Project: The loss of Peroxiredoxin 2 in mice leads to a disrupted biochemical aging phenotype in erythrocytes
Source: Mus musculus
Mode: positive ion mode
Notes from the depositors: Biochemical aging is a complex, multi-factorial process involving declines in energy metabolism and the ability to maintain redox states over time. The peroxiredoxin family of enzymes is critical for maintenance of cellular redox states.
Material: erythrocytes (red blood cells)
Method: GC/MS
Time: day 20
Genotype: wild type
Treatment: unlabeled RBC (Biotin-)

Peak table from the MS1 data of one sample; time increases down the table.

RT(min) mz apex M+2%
6.62 193.1 1.2e5 -
6.63 96.1 9.3e4 -
6.63 206.5 1.0e5 -
6.66 146.3 1.3e5 -
6.68 149.1 7.5e4 -
6.68 188.1 8.3e4 -
6.69 133.1 1.0e5 -
6.71 76.1 1.0e5 -
6.72 95.9 7.1e4 -
6.72 190.4 7.0e4 -
6.73 146.4 1.3e5 -
6.75 209.2 1.8e5 -
6.75 281.2 1.4e5 -
6.75 410.1 1.1e5 -
6.75 151.0 1.1e5 -
6.75 59.1 9.2e4 -
6.75 205.1 7.5e4 -
6.75 322.0 6.4e4 -
6.75 186.2 2.0e5 -
6.75 221.1 1.5e5 19
6.75 191.1 1.2e5 -
6.75 168.0 1.1e5 -
6.75 192.1 1.1e5 -
6.75 56.2 9.8e4 -
6.75 151.3 9.6e4 -
6.75 229.2 6.9e4 -
6.75 282.2 6.3e4 -
6.76 117.1 1.1e5 -
6.76 160.2 9.1e4 -
6.76 170.2 6.8e4 -
6.76 296.2 1.1e5 -
6.76 190.5 7.3e4 -
6.76 149.3 6.6e4 -
6.77 295.2 2.8e5 -
6.77 299.2 2.2e5 14
6.77 298.3 7.2e4 -
6.77 249.2 6.7e4 -
6.77 74.1 2.4e5 -
6.77 206.2 2.0e5 -
6.77 279.2 1.2e5 -
6.77 100.1 1.0e5 -
6.77 283.1 7.9e4 -
6.77 193.1 7.7e4 -
6.77 265.2 7.5e4 -
6.78 160.2 9.5e4 -
6.78 145.2 6.4e4 -
6.78 144.2 2.4e5 -
6.78 70.0 2.0e5 -
6.78 116.1 1.1e5 -
6.78 71.1 8.1e4 -
6.78 143.2 6.2e4 -
6.78 70.4 6.8e4 -
6.82 86.1 1.3e5 -
6.82 74.2 8.2e4 -
6.82 206.3 6.4e4 -
6.84 58.1 6.7e4 -
6.84 244.8 1.3e5 -
6.87 191.9 6.5e4 -
6.88 144.2 1.2e5 -
6.90 191.2 8.0e4 -
6.91 278.2 3.0e5 -
6.91 202.9 2.6e5 -
6.91 133.0 2.4e5 12
6.91 216.2 2.4e5 -
6.91 203.4 2.3e5 -
6.91 146.2 2.2e5 -
6.91 116.0 1.8e5 -
6.91 189.2 1.7e5 -
6.91 130.7 1.3e5 -
6.91 114.1 1.3e5 -
6.91 132.1 1.2e5 -
6.91 103.1 1.2e5 -
6.91 117.1 1.2e5 -
6.91 115.2 1.1e5 -
6.91 221.1 1.0e5 -
6.91 189.8 6.2e4 -
6.91 72.1 2.4e5 -
6.91 71.6 2.3e5 -
6.91 59.1 2.1e5 -
6.91 306.2 1.4e5 -
6.91 131.1 1.4e5 -
6.91 101.1 1.2e5 -
6.91 58.1 1.1e5 -
6.91 239.7 1.1e5 -
6.91 215.2 1.1e5 -
6.91 202.0 1.1e5 -
6.91 99.3 1.0e5 -
6.91 190.4 1.0e5 -
6.91 116.4 7.2e4 -
6.91 201.3 6.9e4 -
6.91 255.3 2.2e5 -
6.91 257.1 1.4e5 -
6.91 86.1 1.3e5 -
6.91 158.1 1.1e5 -
6.91 239.1 1.0e5 -
6.91 70.1 9.8e4 -
6.91 84.2 9.3e4 -
6.91 167.1 7.3e4 -
6.91 238.2 6.7e4 -
6.91 98.9 6.6e4 -
6.91 98.0 6.2e4 -
6.92 182.2 1.1e5 -
6.92 71.1 9.9e4 -
6.94 117.0 1.3e5 -
6.94 215.2 1.1e5 -
6.95 120.1 7.8e4 -
6.95 206.8 2.9e5 -
6.95 223.1 6.2e4 -
6.95 221.1 1.2e5 -
6.95 190.8 7.9e4 -
6.95 68.6 7.0e4 -
6.95 205.8 6.9e4 -
6.95 248.1 6.7e4 -
6.96 208.1 1.9e5 -
6.96 209.1 1.0e5 -
6.97 191.3 6.3e4 -
6.98 146.7 1.9e5 -
6.99 188.3 6.3e4 -
7.00 146.0 7.4e4 -
7.00 190.8 6.5e4 -
7.01 206.2 8.3e4 -
7.03 130.1 9.3e4 -
7.03 69.8 7.4e4 -
7.03 172.2 2.8e5 -
7.03 58.2 1.7e5 -
7.03 100.1 1.5e5 -
7.03 126.3 1.5e5 -
7.03 217.2 1.2e5 -
7.03 117.1 1.2e5 -
7.03 116.2 8.0e4 -
7.04 98.2 1.1e5 -
7.04 59.1 9.5e4 -
7.04 71.2 8.9e4 -
7.04 66.0 8.1e4 -
7.04 115.1 7.9e4 -
7.04 131.1 7.4e4 -
7.06 192.2 7.8e4 -
7.06 120.2 6.2e4 -
7.07 146.4 1.0e5 -
7.08 206.3 1.3e5 -
7.08 69.0 1.2e5 -
7.08 56.1 1.2e5 -
7.08 188.1 6.5e4 -
7.08 155.0 8.9e4 -
7.08 99.3 8.7e4 -
7.08 193.1 6.9e4 -
7.08 55.2 6.8e4 -
7.08 56.3 9.5e4 -
7.08 99.0 8.0e4 -
7.09 119.5 6.6e4 -
7.09 68.2 6.3e4 -
7.09 96.1 1.3e5 -
7.09 209.2 1.2e5 -
7.09 299.0 6.7e4 -
7.10 112.2 2.9e5 21
7.10 203.2 7.7e4 -
7.10 57.1 1.5e5 -
7.10 131.1 1.3e5 -
7.10 58.2 1.0e5 -
7.10 128.2 1.0e5 -
7.10 293.3 9.7e4 -
7.10 59.2 9.7e4 -
7.10 132.0 8.0e4 -
7.10 202.4 7.8e4 -
7.10 115.3 7.5e4 -
7.10 102.1 6.4e4 -
7.11 220.1 2.4e5 -
7.11 101.1 2.2e5 -
7.11 72.1 1.9e5 -
7.11 292.2 1.6e5 -
7.11 116.3 1.5e5 -
7.11 133.0 1.3e5 -
7.11 100.1 1.3e5 -
7.11 221.2 1.1e5 -
7.11 148.1 8.3e4 -
7.11 205.2 8.1e4 -
7.11 72.3 3.0e5 -
7.11 149.2 1.1e5 -
7.12 148.8 7.4e4 -
7.14 146.4 1.0e5 -
7.16 205.6 6.4e4 -
7.16 148.3 1.1e5 -
7.17 71.8 7.6e4 -
7.18 72.5 1.8e5 -
7.18 76.2 1.0e5 -
7.18 281.1 1.3e5 -
7.18 149.0 6.2e4 -
7.20 146.3 1.0e5 -
7.21 69.3 7.2e4 -
7.23 66.1 7.4e4 -
7.23 120.1 7.1e4 -
7.25 96.1 7.4e4 -
7.26 76.1 1.3e5 -
7.26 146.0 7.3e4 -
7.27 146.5 1.2e5 -
7.27 133.0 8.1e4 -
7.28 149.2 6.9e4 -
7.28 192.2 8.9e4 -
7.28 205.9 8.0e4 -
7.28 120.0 6.8e4 -
7.29 66.2 6.7e4 -
7.29 209.1 7.8e4 -
7.30 133.2 8.6e4 -
7.30 148.1 1.2e5 -
7.32 114.0 6.9e4 -
7.32 58.0 6.6e4 -
7.32 72.4 1.1e5 -
7.34 120.2 7.4e4 -
7.34 208.1 1.9e5 -
7.35 206.1 7.1e4 -
7.35 206.7 2.8e5 -
7.35 205.6 6.5e4 -
7.37 77.0 1.8e5 -
7.37 96.0 1.1e5 -
7.37 281.2 9.0e4 -
7.38 280.9 7.4e4 -
7.38 243.4 7.2e4 -
7.39 244.3 1.3e5 -
7.40 72.1 8.6e4 -
7.40 97.0 8.5e4 -
7.40 125.1 3.0e5 -
7.40 72.4 2.3e5 -
7.41 56.1 1.6e5 -
7.41 96.0 1.4e5 -
7.41 55.1 9.0e4 -
7.41 70.1 7.8e4 -
7.41 146.7 2.2e5 -
7.41 74.1 1.1e5 -
7.41 192.2 8.8e4 -
7.41 68.3 7.6e4 -
7.42 143.1 7.2e4 -
7.42 82.2 6.2e4 -
7.42 209.1 8.6e4 -
7.43 59.2 7.5e4 -
7.47 206.3 1.1e5 -
7.47 72.0 8.2e4 -
7.47 75.9 6.4e4 -
7.48 120.1 6.4e4 -
7.49 208.2 1.5e5 -
7.49 281.2 8.5e4 -
7.50 72.2 1.3e5 -
7.50 192.1 6.8e4 -
7.52 206.6 1.9e5 -
7.52 115.1 6.4e4 -
7.54 145.5 6.2e4 -
7.55 133.0 7.8e4 -
7.57 205.8 7.1e4 -
7.58 193.1 6.9e4 -
7.59 66.0 7.0e4 -
7.60 146.2 1.2e5 -
7.60 131.2 6.8e4 -
7.61 299.3 6.7e4 -
7.65 133.0 1.3e5 -
7.65 252.0 1.1e5 -
7.66 66.2 8.0e4 -
7.66 174.2 6.7e4 -
7.67 230.2 2.0e5 -
7.67 72.2 1.5e5 -
7.67 146.1 1.2e5 -
7.67 209.2 1.2e5 -
7.67 188.2 1.0e5 -
7.68 192.1 8.6e4 -
7.69 74.2 1.6e5 -
7.69 206.6 1.5e5 -
7.69 281.4 1.1e5 -
7.69 163.0 2.0e5 -
7.71 221.1 7.4e4 -
7.72 74.4 8.1e4 -
7.72 209.1 7.9e4 -
7.73 206.1 7.5e4 -
7.74 58.1 1.5e5 -
7.74 72.1 2.9e5 -
7.74 71.1 2.4e5 -
7.74 96.2 8.8e4 -
7.74 205.2 6.5e4 -
7.75 55.9 9.3e4 -
7.75 281.1 1.8e5 -
7.75 327.0 6.4e4 -
7.76 191.0 1.1e5 -
7.76 265.2 6.7e4 -
7.77 148.9 9.1e4 -
7.80 285.1 6.3e4 -
7.81 150.2 1.3e5 -
7.81 265.1 1.5e5 -
7.81 96.1 1.0e5 -
7.82 151.1 2.5e5 -
7.82 146.0 1.4e5 -
7.82 209.2 9.1e4 -
7.82 59.1 7.3e4 -
7.82 72.1 2.0e5 -
7.82 76.1 1.6e5 -
7.82 117.2 8.7e4 -
7.82 134.1 7.3e4 -
7.83 65.1 2.9e5 -
7.83 78.0 2.7e5 -
7.83 119.1 2.3e5 -
7.83 55.1 2.2e5 -
7.83 69.1 1.5e5 -
7.83 188.3 1.1e5 -
7.83 70.1 8.9e4 -
7.83 106.0 6.9e4 -
7.83 51.0 6.3e4 -
7.83 90.0 2.3e5 -
7.83 104.2 1.8e5 -
7.83 89.1 1.7e5 -
7.83 103.1 1.7e5 -
7.83 79.0 1.6e5 -
7.83 285.2 1.5e5 18
7.83 189.2 1.2e5 -
7.83 71.2 1.1e5 -
7.83 56.1 1.1e5 -
7.83 131.1 7.6e4 -
7.83 484.3 7.2e4 -
7.83 116.1 6.7e4 -
7.83 63.1 6.6e4 -
7.84 280.0 6.4e4 -
7.85 170.8 6.5e4 -
7.86 170.1 2.8e5 -
7.88 146.0 2.0e5 -
7.88 72.1 1.8e5 -
7.88 245.2 1.7e5 -
7.88 190.3 1.4e5 -
7.88 96.5 1.1e5 -
7.88 101.2 9.0e4 -
7.88 148.1 2.8e5 -
7.88 189.1 1.9e5 -
7.88 149.1 1.4e5 -
7.88 191.2 1.3e5 -
7.88 55.1 1.3e5 -
7.88 265.0 1.1e5 -
7.88 221.2 9.7e4 -
7.88 117.3 9.2e4 -
7.88 175.0 8.0e4 -
7.89 133.1 2.1e5 -
7.89 206.5 1.3e5 -
7.89 59.0 1.1e5 -
7.91 74.6 9.5e4 -
7.93 96.1 9.0e4 -
7.94 188.3 8.7e4 -
7.94 190.7 6.6e4 -
7.96 76.0 8.1e4 -
7.96 74.2 7.6e4 -
7.97 72.6 2.1e5 -
7.98 120.0 6.3e4 -
7.98 96.0 1.0e5 -
7.98 149.1 7.0e4 -
7.99 205.9 6.2e4 -
8.00 191.9 6.9e4 -
8.02 206.1 6.4e4 -
8.04 72.6 1.2e5 -
8.07 298.3 1.0e5 -
8.07 192.1 8.2e4 -
8.07 179.2 7.7e4 -
8.07 102.0 6.4e4 -
8.07 76.2 2.4e5 -
8.07 208.1 2.3e5 -
8.07 180.1 2.1e5 10
8.07 133.1 1.8e5 -
8.07 271.2 1.8e5 9
8.07 209.1 1.6e5 -
8.07 193.1 1.3e5 -
8.07 103.1 1.2e5 -
8.07 146.1 1.1e5 -
8.07 59.2 1.1e5 -
8.07 206.3 1.0e5 -
8.07 104.0 9.9e4 -
8.07 71.0 7.3e4 -
8.07 160.2 6.3e4 -
8.08 194.0 2.6e5 -
8.08 130.6 1.2e5 -
8.08 178.1 1.0e5 -
8.08 76.0 9.7e4 -
8.08 91.2 8.6e4 -
8.08 192.6 8.5e4 -
8.12 216.2 1.8e5 -
8.12 189.2 1.5e5 -
8.12 231.4 1.5e5 -
8.12 101.1 8.3e4 -
8.12 221.2 8.1e4 -
8.12 115.2 7.1e4 -
8.12 188.2 3.1e5 -
8.12 231.1 3.1e5 -
8.12 133.1 1.9e5 -
8.12 230.3 1.8e5 -
8.12 130.1 1.4e5 -
8.12 149.1 1.3e5 -
8.12 131.1 1.3e5 -
8.12 117.0 1.2e5 -
8.12 132.1 1.0e5 -
8.12 306.3 9.9e4 -
8.12 70.1 9.4e4 -
8.12 117.4 9.2e4 -
8.12 142.3 9.2e4 -
8.12 281.2 8.7e4 -
8.12 146.3 2.0e5 -
8.12 217.4 1.3e5 -
8.12 128.1 1.0e5 -
8.12 103.1 6.4e4 -
8.13 176.1 1.2e5 -
8.13 191.4 6.3e4 -
